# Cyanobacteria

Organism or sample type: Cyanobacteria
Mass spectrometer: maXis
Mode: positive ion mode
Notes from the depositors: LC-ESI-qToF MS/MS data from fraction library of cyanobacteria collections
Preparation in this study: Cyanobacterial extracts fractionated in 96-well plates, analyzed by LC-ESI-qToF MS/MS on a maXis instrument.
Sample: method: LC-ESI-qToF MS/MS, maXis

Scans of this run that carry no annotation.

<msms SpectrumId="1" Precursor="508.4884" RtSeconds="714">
<peaks>
<ion mass="441.2961" height="100"/>
<ion mass="506.3336" height="52"/>
<ion mass="437.2395" height="50"/>
<ion mass="371.1675" height="50"/>
<ion mass="469.3155" height="46"/>
<ion mass="438.2487" height="43"/>
<ion mass="257.1107" height="42"/>
<ion mass="505.4366" height="42"/>
<ion mass="135.0076" height="41"/>
<ion mass="421.2054" height="41"/>
</peaks>
</msms>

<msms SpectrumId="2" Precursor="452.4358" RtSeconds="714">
<peaks>
<ion mass="242.2887" height="100"/>
<ion mass="181.1586" height="85"/>
<ion mass="434.8847" height="85"/>
<ion mass="406.2554" height="83"/>
<ion mass="174.9064" height="81"/>
<ion mass="197.9726" height="81"/>
<ion mass="449.2885" height="81"/>
<ion mass="249.9821" height="76"/>
<ion mass="287.0687" height="76"/>
<ion mass="240.2661" height="75"/>
</peaks>
</msms>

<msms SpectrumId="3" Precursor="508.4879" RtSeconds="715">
<peaks>
<ion mass="441.2940" height="100"/>
<ion mass="437.2406" height="87"/>
<ion mass="471.0997" height="82"/>
<ion mass="505.3333" height="79"/>
<ion mass="302.0003" height="62"/>
<ion mass="265.9528" height="60"/>
<ion mass="186.0762" height="57"/>
<ion mass="271.3142" height="56"/>
<ion mass="305.1655" height="55"/>
<ion mass="443.2939" height="55"/>
</peaks>
</msms>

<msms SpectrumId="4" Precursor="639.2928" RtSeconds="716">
<peaks>
<ion mass="265.9625" height="100"/>
<ion mass="283.2610" height="76"/>
<ion mass="226.9509" height="68"/>
<ion mass="636.6319" height="54"/>
<ion mass="597.4323" height="46"/>
<ion mass="122.0936" height="45"/>
<ion mass="270.8654" height="45"/>
<ion mass="549.3254" height="43"/>
<ion mass="574.4951" height="43"/>
<ion mass="559.2719" height="42"/>
</peaks>
</msms>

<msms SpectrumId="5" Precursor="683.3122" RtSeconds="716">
<peaks>
<ion mass="362.9307" height="100"/>
<ion mass="403.2336" height="100"/>
<ion mass="238.1486" height="75"/>
<ion mass="356.0650" height="68"/>
<ion mass="681.4901" height="65"/>
<ion mass="438.2143" height="61"/>
<ion mass="265.9670" height="60"/>
<ion mass="371.0954" height="60"/>
<ion mass="522.5870" height="58"/>
<ion mass="243.9470" height="56"/>
</peaks>
</msms>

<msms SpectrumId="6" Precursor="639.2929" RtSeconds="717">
<peaks>
<ion mass="569.3082" height="100"/>
<ion mass="226.9482" height="92"/>
<ion mass="591.2866" height="45"/>
<ion mass="362.9139" height="41"/>
<ion mass="637.4440" height="39"/>
<ion mass="184.8894" height="36"/>
<ion mass="283.2535" height="35"/>
<ion mass="301.1733" height="34"/>
<ion mass="106.0645" height="33"/>
<ion mass="285.1972" height="33"/>
</peaks>
</msms>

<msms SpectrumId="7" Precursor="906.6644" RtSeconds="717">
<peaks>
<ion mass="226.9494" height="100"/>
<ion mass="362.9218" height="61"/>
<ion mass="903.5558" height="42"/>
<ion mass="430.9111" height="21"/>
<ion mass="634.8762" height="18"/>
<ion mass="702.8619" height="18"/>
<ion mass="838.8335" height="17"/>
<ion mass="902.5432" height="16"/>
<ion mass="294.9408" height="15"/>
<ion mass="227.9553" height="14"/>
</peaks>
</msms>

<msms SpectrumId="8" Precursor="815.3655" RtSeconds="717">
<peaks>
<ion mass="158.9640" height="100"/>
<ion mass="494.5644" height="80"/>
<ion mass="813.5448" height="80"/>
<ion mass="226.9506" height="79"/>
<ion mass="430.9204" height="67"/>
<ion mass="165.0865" height="65"/>
<ion mass="216.9313" height="61"/>
<ion mass="150.1318" height="60"/>
<ion mass="417.2332" height="58"/>
<ion mass="311.9323" height="55"/>
</peaks>
</msms>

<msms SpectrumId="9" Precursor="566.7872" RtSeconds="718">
<peaks>
<ion mass="226.9516" height="100"/>
<ion mass="362.9240" height="79"/>
<ion mass="158.9633" height="53"/>
<ion mass="430.9133" height="51"/>
<ion mass="294.9385" height="41"/>
<ion mass="282.3109" height="20"/>
<ion mass="564.5264" height="18"/>
<ion mass="227.9496" height="16"/>
<ion mass="520.5763" height="14"/>
<ion mass="532.8682" height="13"/>
</peaks>
</msms>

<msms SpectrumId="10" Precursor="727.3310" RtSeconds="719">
<peaks>
<ion mass="226.9456" height="100"/>
<ion mass="685.4345" height="61"/>
<ion mass="638.7590" height="48"/>
<ion mass="686.4389" height="48"/>
<ion mass="725.4976" height="37"/>
<ion mass="219.0939" height="34"/>
<ion mass="132.9855" height="34"/>
<ion mass="420.8752" height="34"/>
<ion mass="181.1213" height="33"/>
<ion mass="415.2041" height="33"/>
</peaks>
</msms>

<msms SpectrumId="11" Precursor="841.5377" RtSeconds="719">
<peaks>
<ion mass="226.9483" height="100"/>
<ion mass="362.9215" height="26"/>
<ion mass="702.8575" height="25"/>
<ion mass="430.9150" height="15"/>
<ion mass="291.1909" height="15"/>
<ion mass="634.8727" height="14"/>
<ion mass="585.4403" height="12"/>
<ion mass="158.9639" height="12"/>
<ion mass="499.9011" height="12"/>
<ion mass="586.4508" height="12"/>
</peaks>
</msms>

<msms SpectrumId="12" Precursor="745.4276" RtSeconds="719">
<peaks>
<ion mass="743.5370" height="100"/>
<ion mass="363.2012" height="90"/>
<ion mass="349.2066" height="80"/>
<ion mass="362.9254" height="80"/>
<ion mass="226.9427" height="78"/>
<ion mass="743.4940" height="72"/>
<ion mass="610.9393" height="63"/>
<ion mass="607.4944" height="59"/>
<ion mass="613.3514" height="56"/>
<ion mass="742.4307" height="56"/>
</peaks>
</msms>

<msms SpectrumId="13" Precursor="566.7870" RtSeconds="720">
<peaks>
<ion mass="226.9500" height="100"/>
<ion mass="362.9243" height="63"/>
<ion mass="158.9633" height="30"/>
<ion mass="294.9398" height="29"/>
<ion mass="430.9113" height="28"/>
<ion mass="431.9146" height="11"/>
<ion mass="564.6013" height="11"/>
<ion mass="532.8538" height="9"/>
<ion mass="498.9045" height="9"/>
<ion mass="265.9619" height="9"/>
</peaks>
</msms>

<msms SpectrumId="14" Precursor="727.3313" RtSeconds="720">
<peaks>
<ion mass="725.5132" height="100"/>
<ion mass="685.4336" height="80"/>
<ion mass="686.4394" height="69"/>
<ion mass="725.4382" height="66"/>
<ion mass="592.8143" height="60"/>
<ion mass="442.3189" height="55"/>
<ion mass="539.2574" height="54"/>
<ion mass="169.0797" height="53"/>
<ion mass="698.9828" height="52"/>
<ion mass="725.6093" height="52"/>
</peaks>
</msms>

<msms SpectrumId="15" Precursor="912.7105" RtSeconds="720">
<peaks>
<ion mass="494.5616" height="100"/>
<ion mass="495.5658" height="27"/>
<ion mass="362.9246" height="16"/>
<ion mass="226.9453" height="13"/>
<ion mass="909.3529" height="12"/>
<ion mass="496.5634" height="11"/>
<ion mass="501.4856" height="11"/>
<ion mass="610.4251" height="10"/>
<ion mass="121.1151" height="10"/>
<ion mass="639.3116" height="10"/>
</peaks>
</msms>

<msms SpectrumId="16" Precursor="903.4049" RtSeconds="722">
<peaks>
<ion mass="226.9499" height="100"/>
<ion mass="362.9229" height="38"/>
<ion mass="495.5654" height="20"/>
<ion mass="770.8322" height="19"/>
<ion mass="158.9628" height="18"/>
<ion mass="494.5652" height="17"/>
<ion mass="283.2660" height="15"/>
<ion mass="522.6016" height="15"/>
<ion mass="660.2898" height="15"/>
<ion mass="662.3158" height="15"/>
</peaks>
</msms>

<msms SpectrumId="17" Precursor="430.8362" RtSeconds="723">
<peaks>
<ion mass="226.9502" height="100"/>
<ion mass="429.3147" height="17"/>
<ion mass="158.9617" height="9"/>
<ion mass="227.9528" height="7"/>
<ion mass="362.9254" height="5"/>
<ion mass="427.2439" height="5"/>
<ion mass="428.2545" height="5"/>
<ion mass="415.2573" height="4"/>
<ion mass="429.1656" height="3"/>
<ion mass="311.3026" height="3"/>
</peaks>
</msms>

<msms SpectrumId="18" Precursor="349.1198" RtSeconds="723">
<peaks>
<ion mass="347.1664" height="100"/>
<ion mass="347.2336" height="33"/>
<ion mass="267.1485" height="32"/>
<ion mass="281.1358" height="32"/>
<ion mass="203.1433" height="31"/>
<ion mass="217.0984" height="28"/>
<ion mass="347.1242" height="20"/>
</peaks>
</msms>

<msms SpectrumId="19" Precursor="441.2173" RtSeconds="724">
<peaks>
<ion mass="438.2362" height="100"/>
<ion mass="438.5028" height="80"/>
<ion mass="438.2752" height="68"/>
<ion mass="262.1195" height="63"/>
<ion mass="371.1700" height="63"/>
<ion mass="101.0170" height="60"/>
<ion mass="275.1012" height="59"/>
<ion mass="245.0636" height="57"/>
<ion mass="273.1490" height="55"/>
<ion mass="439.2801" height="52"/>
</peaks>
</msms>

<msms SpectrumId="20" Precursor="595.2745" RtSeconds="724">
<peaks>
<ion mass="593.4584" height="100"/>
<ion mass="525.2837" height="55"/>
<ion mass="461.0333" height="44"/>
<ion mass="226.9515" height="43"/>
<ion mass="542.8243" height="39"/>
<ion mass="197.1723" height="34"/>
<ion mass="158.9686" height="34"/>
<ion mass="471.1669" height="33"/>
<ion mass="529.3124" height="32"/>
<ion mass="283.3146" height="31"/>
</peaks>
</msms>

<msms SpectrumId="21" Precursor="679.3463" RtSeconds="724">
<peaks>
<ion mass="455.2125" height="100"/>
<ion mass="567.3430" height="38"/>
<ion mass="677.4606" height="38"/>
<ion mass="375.2449" height="36"/>
<ion mass="135.0007" height="35"/>
<ion mass="677.3995" height="33"/>
<ion mass="568.3510" height="26"/>
<ion mass="679.3428" height="24"/>
<ion mass="107.0913" height="24"/>
<ion mass="676.4657" height="23"/>
</peaks>
</msms>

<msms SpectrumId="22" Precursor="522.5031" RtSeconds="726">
<peaks>
<ion mass="270.3111" height="100"/>
<ion mass="520.5760" height="98"/>
<ion mass="268.2971" height="89"/>
<ion mass="388.8567" height="89"/>
<ion mass="455.2985" height="88"/>
<ion mass="184.8839" height="83"/>
<ion mass="282.3213" height="61"/>
<ion mass="271.3170" height="58"/>
<ion mass="379.2514" height="56"/>
<ion mass="459.3311" height="54"/>
</peaks>
</msms>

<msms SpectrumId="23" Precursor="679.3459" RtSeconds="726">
<peaks>
<ion mass="455.2107" height="100"/>
<ion mass="456.2173" height="44"/>
<ion mass="375.2497" height="25"/>
<ion mass="677.4016" height="18"/>
<ion mass="158.9639" height="17"/>
<ion mass="567.3330" height="17"/>
<ion mass="226.9488" height="15"/>
<ion mass="146.9860" height="14"/>
<ion mass="401.9394" height="11"/>
<ion mass="643.5240" height="10"/>
</peaks>
</msms>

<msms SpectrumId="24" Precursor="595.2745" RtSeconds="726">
<peaks>
<ion mass="593.4539" height="100"/>
<ion mass="525.2836" height="61"/>
<ion mass="234.1736" height="33"/>
<ion mass="323.1754" height="30"/>
<ion mass="593.3691" height="30"/>
<ion mass="122.0970" height="30"/>
<ion mass="158.9641" height="29"/>
<ion mass="510.5534" height="29"/>
<ion mass="259.1214" height="29"/>
<ion mass="178.1581" height="28"/>
</peaks>
</msms>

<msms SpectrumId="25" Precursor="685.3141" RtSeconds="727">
<peaks>
<ion mass="683.4293" height="100"/>
<ion mass="226.9499" height="22"/>
<ion mass="430.9076" height="10"/>
<ion mass="195.0549" height="9"/>
<ion mass="619.4079" height="8"/>
<ion mass="311.3140" height="8"/>
<ion mass="681.3935" height="8"/>
<ion mass="481.2588" height="7"/>
<ion mass="450.9558" height="7"/>
<ion mass="613.3452" height="7"/>
</peaks>
</msms>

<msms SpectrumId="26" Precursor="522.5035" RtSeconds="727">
<peaks>
<ion mass="270.3136" height="100"/>
<ion mass="520.5792" height="98"/>
<ion mass="455.3057" height="80"/>
<ion mass="271.3199" height="46"/>
<ion mass="464.5048" height="45"/>
<ion mass="151.1454" height="44"/>
<ion mass="485.7957" height="44"/>
<ion mass="503.3197" height="43"/>
<ion mass="389.0607" height="41"/>
<ion mass="456.3054" height="40"/>
</peaks>
</msms>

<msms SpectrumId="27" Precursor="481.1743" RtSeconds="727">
<peaks>
<ion mass="441.2968" height="100"/>
<ion mass="256.2570" height="59"/>
<ion mass="479.2422" height="50"/>
<ion mass="132.0694" height="50"/>
<ion mass="194.1201" height="49"/>
<ion mass="442.3019" height="49"/>
<ion mass="445.4431" height="46"/>
<ion mass="150.0174" height="45"/>
<ion mass="348.9867" height="42"/>
<ion mass="465.4595" height="42"/>
</peaks>
</msms>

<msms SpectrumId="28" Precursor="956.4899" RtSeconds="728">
<peaks>
<ion mass="591.2582" height="100"/>
<ion mass="869.5532" height="43"/>
<ion mass="226.9491" height="35"/>
<ion mass="592.2588" height="19"/>
<ion mass="871.5643" height="19"/>
<ion mass="593.2761" height="18"/>
<ion mass="953.6871" height="15"/>
<ion mass="870.5520" height="15"/>
<ion mass="559.2308" height="13"/>
<ion mass="453.5090" height="12"/>
</peaks>
</msms>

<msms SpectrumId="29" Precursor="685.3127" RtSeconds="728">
<peaks>
<ion mass="683.4334" height="100"/>
<ion mass="219.1737" height="10"/>
<ion mass="226.9538" height="9"/>
<ion mass="431.9116" height="8"/>
<ion mass="344.8692" height="8"/>
<ion mass="271.0825" height="7"/>
<ion mass="535.2599" height="7"/>
<ion mass="645.4455" height="7"/>
<ion mass="521.3842" height="7"/>
<ion mass="683.0887" height="7"/>
</peaks>
</msms>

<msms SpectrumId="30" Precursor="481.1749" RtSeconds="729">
<peaks>
<ion mass="441.2927" height="100"/>
<ion mass="254.2796" height="77"/>
<ion mass="340.2437" height="34"/>
<ion mass="149.0247" height="30"/>
<ion mass="229.2284" height="30"/>
<ion mass="420.4391" height="29"/>
<ion mass="201.0845" height="29"/>
<ion mass="257.1018" height="27"/>
<ion mass="438.4616" height="26"/>
<ion mass="283.1787" height="26"/>
</peaks>
</msms>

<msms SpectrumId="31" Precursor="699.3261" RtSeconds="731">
<peaks>
<ion mass="226.9512" height="100"/>
<ion mass="430.9106" height="87"/>
<ion mass="158.9617" height="45"/>
<ion mass="566.8873" height="45"/>
<ion mass="362.9252" height="32"/>
<ion mass="498.9020" height="25"/>
<ion mass="311.2939" height="19"/>
<ion mass="633.5131" height="18"/>
<ion mass="697.6501" height="18"/>
<ion mass="697.4193" height="15"/>
</peaks>
</msms>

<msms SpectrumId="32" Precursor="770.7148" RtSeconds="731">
<peaks>
<ion mass="498.7564" height="100"/>
<ion mass="430.7885" height="67"/>
<ion mass="226.8852" height="65"/>
<ion mass="158.9154" height="34"/>
<ion mass="566.7208" height="32"/>
<ion mass="362.8210" height="30"/>
<ion mass="702.6613" height="18"/>
<ion mass="499.7626" height="14"/>
<ion mass="634.6917" height="13"/>
<ion mass="265.8819" height="13"/>
</peaks>
</msms>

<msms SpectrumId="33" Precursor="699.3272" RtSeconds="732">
<peaks>
<ion mass="430.7871" height="100"/>
<ion mass="226.8828" height="82"/>
<ion mass="158.9164" height="51"/>
<ion mass="498.7578" height="41"/>
<ion mass="696.4354" height="35"/>
<ion mass="311.2037" height="33"/>
<ion mass="362.8203" height="32"/>
<ion mass="697.2493" height="26"/>
<ion mass="208.9792" height="25"/>
<ion mass="566.7301" height="23"/>
</peaks>
</msms>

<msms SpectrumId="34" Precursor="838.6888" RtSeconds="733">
<peaks>
<ion mass="226.8839" height="100"/>
<ion mass="566.7252" height="79"/>
<ion mass="702.6602" height="53"/>
<ion mass="634.6882" height="47"/>
<ion mass="498.7538" height="43"/>
<ion mass="836.3104" height="30"/>
<ion mass="362.8192" height="28"/>
<ion mass="430.7888" height="28"/>
<ion mass="585.2753" height="26"/>
<ion mass="586.2824" height="21"/>
</peaks>
</msms>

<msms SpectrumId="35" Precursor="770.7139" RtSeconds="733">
<peaks>
<ion mass="226.8855" height="100"/>
<ion mass="158.9160" height="50"/>
<ion mass="430.7876" height="40"/>
<ion mass="566.7252" height="27"/>
<ion mass="362.8177" height="26"/>
<ion mass="498.7569" height="17"/>
<ion mass="226.7504" height="16"/>
<ion mass="219.0753" height="14"/>
<ion mass="294.8602" height="13"/>
<ion mass="766.3326" height="13"/>
</peaks>
</msms>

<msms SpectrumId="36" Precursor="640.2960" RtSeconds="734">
<peaks>
<ion mass="136.0703" height="100"/>
<ion mass="130.1203" height="98"/>
<ion mass="283.1762" height="81"/>
<ion mass="569.1526" height="78"/>
<ion mass="637.1161" height="74"/>
<ion mass="637.1965" height="69"/>
<ion mass="469.8038" height="62"/>
<ion mass="638.5145" height="59"/>
<ion mass="519.0561" height="54"/>
<ion mass="364.8886" height="47"/>
</peaks>
</msms>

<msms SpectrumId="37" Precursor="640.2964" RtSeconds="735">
<peaks>
<ion mass="364.9177" height="100"/>
<ion mass="136.1121" height="89"/>
<ion mass="283.3026" height="75"/>
<ion mass="334.3203" height="62"/>
<ion mass="226.9469" height="60"/>
<ion mass="325.0499" height="60"/>
<ion mass="569.3068" height="58"/>
<ion mass="314.9804" height="57"/>
<ion mass="597.5171" height="56"/>
<ion mass="262.8832" height="55"/>
</peaks>
</msms>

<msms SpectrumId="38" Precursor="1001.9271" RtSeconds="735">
<peaks>
<ion mass="494.5633" height="100"/>
<ion mass="495.5709" height="47"/>
<ion mass="226.9496" height="26"/>
<ion mass="702.8722" height="11"/>
<ion mass="430.9111" height="11"/>
<ion mass="723.2480" height="9"/>
<ion mass="294.9360" height="9"/>
<ion mass="218.1410" height="9"/>
<ion mass="171.1120" height="8"/>
<ion mass="496.5721" height="8"/>
</peaks>
</msms>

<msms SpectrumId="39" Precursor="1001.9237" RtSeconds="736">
<peaks>
<ion mass="494.4153" height="100"/>
<ion mass="495.4191" height="52"/>
<ion mass="770.6180" height="14"/>
<ion mass="226.8795" height="14"/>
<ion mass="702.6544" height="11"/>
<ion mass="294.8482" height="11"/>
<ion mass="362.8098" height="11"/>
<ion mass="496.4356" height="11"/>
<ion mass="497.0725" height="10"/>
<ion mass="609.6329" height="10"/>
</peaks>
</msms>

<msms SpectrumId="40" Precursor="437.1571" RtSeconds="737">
<peaks>
<ion mass="252.7331" height="100"/>
<ion mass="434.0219" height="93"/>
<ion mass="144.0119" height="90"/>
<ion mass="274.9909" height="79"/>
<ion mass="305.0244" height="79"/>
<ion mass="320.6728" height="79"/>
<ion mass="227.9416" height="74"/>
<ion mass="280.0809" height="72"/>
<ion mass="348.9622" height="72"/>
<ion mass="249.9736" height="70"/>
</peaks>
</msms>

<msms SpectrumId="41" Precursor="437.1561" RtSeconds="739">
<peaks>
<ion mass="300.7822" height="100"/>
<ion mass="435.0313" height="99"/>
<ion mass="289.0208" height="58"/>
<ion mass="434.0729" height="52"/>
<ion mass="366.7802" height="50"/>
<ion mass="434.0230" height="50"/>
<ion mass="164.9104" height="50"/>
<ion mass="370.9401" height="49"/>
<ion mass="235.0548" height="48"/>
<ion mass="259.8994" height="48"/>
</peaks>
</msms>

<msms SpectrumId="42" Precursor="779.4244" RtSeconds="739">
<peaks>
<ion mass="497.0055" height="100"/>
<ion mass="523.0109" height="94"/>
<ion mass="776.9934" height="47"/>
<ion mass="494.2715" height="31"/>
<ion mass="524.0281" height="31"/>
<ion mass="774.9647" height="28"/>
<ion mass="96.9699" height="26"/>
<ion mass="499.9450" height="26"/>
<ion mass="150.0324" height="25"/>
<ion mass="776.1080" height="25"/>
</peaks>
</msms>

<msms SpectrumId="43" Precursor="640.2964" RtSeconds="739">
<peaks>
<ion mass="226.8170" height="100"/>
<ion mass="638.1208" height="84"/>
<ion mass="574.1761" height="63"/>
<ion mass="590.9344" height="63"/>
<ion mass="638.1973" height="52"/>
<ion mass="283.0942" height="51"/>
<ion mass="197.8575" height="45"/>
<ion mass="312.1048" height="45"/>
<ion mass="438.9325" height="42"/>
<ion mass="618.0168" height="41"/>
</peaks>
</msms>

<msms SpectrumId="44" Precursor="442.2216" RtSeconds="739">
<peaks>
<ion mass="399.0016" height="100"/>
<ion mass="401.0465" height="95"/>
<ion mass="270.9858" height="78"/>
<ion mass="217.9576" height="65"/>
<ion mass="274.9387" height="61"/>
<ion mass="336.9513" height="61"/>
<ion mass="439.9791" height="61"/>
<ion mass="165.9825" height="58"/>
<ion mass="356.9234" height="57"/>
<ion mass="367.9430" height="57"/>
</peaks>
</msms>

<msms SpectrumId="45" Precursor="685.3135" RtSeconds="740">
<peaks>
<ion mass="683.2297" height="100"/>
<ion mass="382.8455" height="12"/>
<ion mass="430.7887" height="11"/>
<ion mass="367.9480" height="10"/>
<ion mass="330.1353" height="10"/>
<ion mass="683.8029" height="10"/>
<ion mass="150.0877" height="10"/>
<ion mass="548.3127" height="9"/>
<ion mass="622.2180" height="9"/>
<ion mass="460.1228" height="8"/>
</peaks>
</msms>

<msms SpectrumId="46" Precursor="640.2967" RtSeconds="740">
<peaks>
<ion mass="569.1481" height="100"/>
<ion mass="226.8777" height="73"/>
<ion mass="282.2374" height="58"/>
<ion mass="638.4261" height="52"/>
<ion mass="160.9631" height="45"/>
<ion mass="637.2220" height="44"/>
<ion mass="129.9516" height="42"/>
<ion mass="217.0438" height="42"/>
<ion mass="379.8075" height="40"/>
<ion mass="364.8192" height="40"/>
</peaks>
</msms>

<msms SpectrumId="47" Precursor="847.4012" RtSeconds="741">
<peaks>
<ion mass="779.3341" height="100"/>
<ion mass="780.3333" height="46"/>
<ion mass="226.8781" height="22"/>
<ion mass="844.4674" height="19"/>
<ion mass="300.8728" height="16"/>
<ion mass="494.4196" height="15"/>
<ion mass="844.3326" height="14"/>
<ion mass="845.2663" height="14"/>
<ion mass="845.3500" height="14"/>
<ion mass="781.3384" height="13"/>
</peaks>
</msms>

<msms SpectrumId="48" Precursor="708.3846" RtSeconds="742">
<peaks>
<ion mass="495.2662" height="100"/>
<ion mass="551.3292" height="59"/>
<ion mass="663.4563" height="48"/>
<ion mass="664.4575" height="43"/>
<ion mass="607.3907" height="20"/>
<ion mass="552.3292" height="19"/>
<ion mass="439.1996" height="19"/>
<ion mass="496.2714" height="19"/>
<ion mass="383.1393" height="11"/>
<ion mass="226.9518" height="8"/>
</peaks>
</msms>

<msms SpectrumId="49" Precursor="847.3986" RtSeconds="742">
<peaks>
<ion mass="779.5643" height="100"/>
<ion mass="780.5642" height="69"/>
<ion mass="226.9489" height="27"/>
<ion mass="781.5682" height="25"/>
<ion mass="430.9123" height="24"/>
<ion mass="523.3275" height="23"/>
<ion mass="494.5507" height="17"/>
<ion mass="339.2107" height="12"/>
<ion mass="497.3029" height="12"/>
<ion mass="843.5652" height="11"/>
</peaks>
</msms>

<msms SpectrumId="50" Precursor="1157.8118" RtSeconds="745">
<peaks>
<ion mass="494.5644" height="100"/>
<ion mass="495.5686" height="47"/>
<ion mass="496.5676" height="13"/>
<ion mass="226.9503" height="11"/>
<ion mass="498.8975" height="9"/>
<ion mass="497.5665" height="5"/>
<ion mass="685.4313" height="4"/>
<ion mass="265.9605" height="3"/>
</peaks>
</msms>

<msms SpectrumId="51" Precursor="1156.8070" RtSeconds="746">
<peaks>
<ion mass="494.5633" height="100"/>
<ion mass="495.5667" height="35"/>
<ion mass="496.5693" height="8"/>
<ion mass="226.9480" height="6"/>
<ion mass="498.9010" height="5"/>
<ion mass="497.5662" height="4"/>
<ion mass="685.4292" height="4"/>
<ion mass="1050.9004" height="3"/>
</peaks>
</msms>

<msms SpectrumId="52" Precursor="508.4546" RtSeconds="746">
<peaks>
<ion mass="256.2596" height="100"/>
<ion mass="322.2219" height="41"/>
<ion mass="441.2965" height="41"/>
<ion mass="244.1219" height="38"/>
<ion mass="127.0394" height="38"/>
<ion mass="421.2186" height="35"/>
<ion mass="371.1560" height="34"/>
<ion mass="315.1745" height="34"/>
<ion mass="255.2800" height="33"/>
<ion mass="233.7968" height="32"/>
</peaks>
</msms>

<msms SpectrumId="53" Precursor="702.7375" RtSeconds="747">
<peaks>
<ion mass="226.9504" height="100"/>
<ion mass="495.2633" height="57"/>
<ion mass="430.9116" height="53"/>
<ion mass="663.4562" height="38"/>
<ion mass="566.8917" height="36"/>
<ion mass="158.9630" height="35"/>
<ion mass="551.3265" height="31"/>
<ion mass="498.8993" height="21"/>
<ion mass="439.2001" height="18"/>
<ion mass="431.9121" height="15"/>
</peaks>
</msms>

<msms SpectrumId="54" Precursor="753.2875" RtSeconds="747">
<peaks>
<ion mass="685.4302" height="100"/>
<ion mass="686.4373" height="39"/>
<ion mass="687.4495" height="14"/>
<ion mass="94.0646" height="11"/>
<ion mass="676.7742" height="10"/>
<ion mass="683.4175" height="10"/>
<ion mass="749.5320" height="9"/>
<ion mass="751.5519" height="9"/>
<ion mass="684.4274" height="9"/>
<ion mass="751.4782" height="9"/>
</peaks>
</msms>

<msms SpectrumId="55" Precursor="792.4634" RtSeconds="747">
<peaks>
<ion mass="130.1575" height="100"/>
<ion mass="136.1109" height="57"/>
<ion mass="131.1602" height="16"/>
<ion mass="685.4294" height="16"/>
<ion mass="265.9601" height="12"/>
<ion mass="463.2661" height="11"/>
<ion mass="226.9522" height="10"/>
<ion mass="125.1087" height="10"/>
<ion mass="686.4339" height="10"/>
<ion mass="727.4902" height="10"/>
</peaks>
</msms>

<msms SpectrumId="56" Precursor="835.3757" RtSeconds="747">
<peaks>
<ion mass="173.0774" height="100"/>
<ion mass="226.9493" height="35"/>
<ion mass="566.8821" height="16"/>
<ion mass="158.9614" height="13"/>
<ion mass="362.9269" height="12"/>
<ion mass="702.8568" height="12"/>
<ion mass="430.9089" height="10"/>
<ion mass="175.1167" height="7"/>
<ion mass="634.8779" height="6"/>
<ion mass="833.5722" height="6"/>
</peaks>
</msms>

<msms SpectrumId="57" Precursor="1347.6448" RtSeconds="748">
<peaks>
<ion mass="685.4316" height="100"/>
<ion mass="686.4347" height="42"/>
<ion mass="687.4366" height="16"/>
<ion mass="226.9503" height="9"/>
<ion mass="685.5159" height="6"/>
<ion mass="703.4297" height="6"/>
<ion mass="779.5479" height="5"/>
<ion mass="688.4479" height="4"/>
<ion mass="726.4615" height="4"/>
<ion mass="498.9007" height="4"/>
</peaks>
</msms>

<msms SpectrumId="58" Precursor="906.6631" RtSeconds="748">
<peaks>
<ion mass="226.9479" height="100"/>
<ion mass="245.0983" height="37"/>
<ion mass="362.9230" height="37"/>
<ion mass="903.5616" height="34"/>
<ion mass="634.8732" height="33"/>
<ion mass="430.9099" height="20"/>
<ion mass="770.8506" height="18"/>
<ion mass="702.8577" height="16"/>
<ion mass="247.1122" height="15"/>
<ion mass="158.9611" height="14"/>
</peaks>
</msms>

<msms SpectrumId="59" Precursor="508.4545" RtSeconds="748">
<peaks>
<ion mass="441.2923" height="100"/>
<ion mass="437.2350" height="75"/>
<ion mass="158.9638" height="73"/>
<ion mass="284.2950" height="71"/>
<ion mass="213.0131" height="63"/>
<ion mass="318.8011" height="54"/>
<ion mass="256.2582" height="53"/>
<ion mass="427.2540" height="50"/>
<ion mass="271.3174" height="49"/>
<ion mass="372.1548" height="49"/>
</peaks>
</msms>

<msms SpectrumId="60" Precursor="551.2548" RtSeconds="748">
<peaks>
<ion mass="508.5389" height="100"/>
<ion mass="549.3525" height="42"/>
<ion mass="481.2599" height="31"/>
<ion mass="282.3212" height="29"/>
<ion mass="331.1649" height="25"/>
<ion mass="535.5895" height="24"/>
<ion mass="464.5198" height="22"/>
<ion mass="482.2613" height="22"/>
<ion mass="548.3884" height="22"/>
<ion mass="268.3040" height="21"/>
</peaks>
</msms>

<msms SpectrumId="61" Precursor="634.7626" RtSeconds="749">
<peaks>
<ion mass="226.9493" height="100"/>
<ion mass="430.9122" height="64"/>
<ion mass="362.9233" height="49"/>
<ion mass="158.9629" height="45"/>
<ion mass="569.3083" height="32"/>
<ion mass="498.8971" height="27"/>
<ion mass="228.9505" height="17"/>
<ion mass="430.9572" height="11"/>
<ion mass="375.8026" height="10"/>
<ion mass="333.1158" height="10"/>
</peaks>
</msms>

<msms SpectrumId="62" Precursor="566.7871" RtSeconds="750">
<peaks>
<ion mass="226.9504" height="100"/>
<ion mass="430.9147" height="94"/>
<ion mass="362.9258" height="85"/>
<ion mass="158.9629" height="36"/>
<ion mass="294.9382" height="30"/>
<ion mass="363.9304" height="13"/>
<ion mass="310.3156" height="8"/>
<ion mass="364.9334" height="8"/>
<ion mass="432.9043" height="8"/>
<ion mass="498.9050" height="6"/>
</peaks>
</msms>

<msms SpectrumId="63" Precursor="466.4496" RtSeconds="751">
<peaks>
<ion mass="226.9468" height="100"/>
<ion mass="464.3056" height="100"/>
<ion mass="265.9611" height="84"/>
<ion mass="158.9643" height="74"/>
<ion mass="362.9330" height="73"/>
<ion mass="463.2749" height="72"/>
<ion mass="430.9151" height="58"/>
<ion mass="463.7808" height="58"/>
<ion mass="329.2431" height="57"/>
<ion mass="355.1250" height="56"/>
</peaks>
</msms>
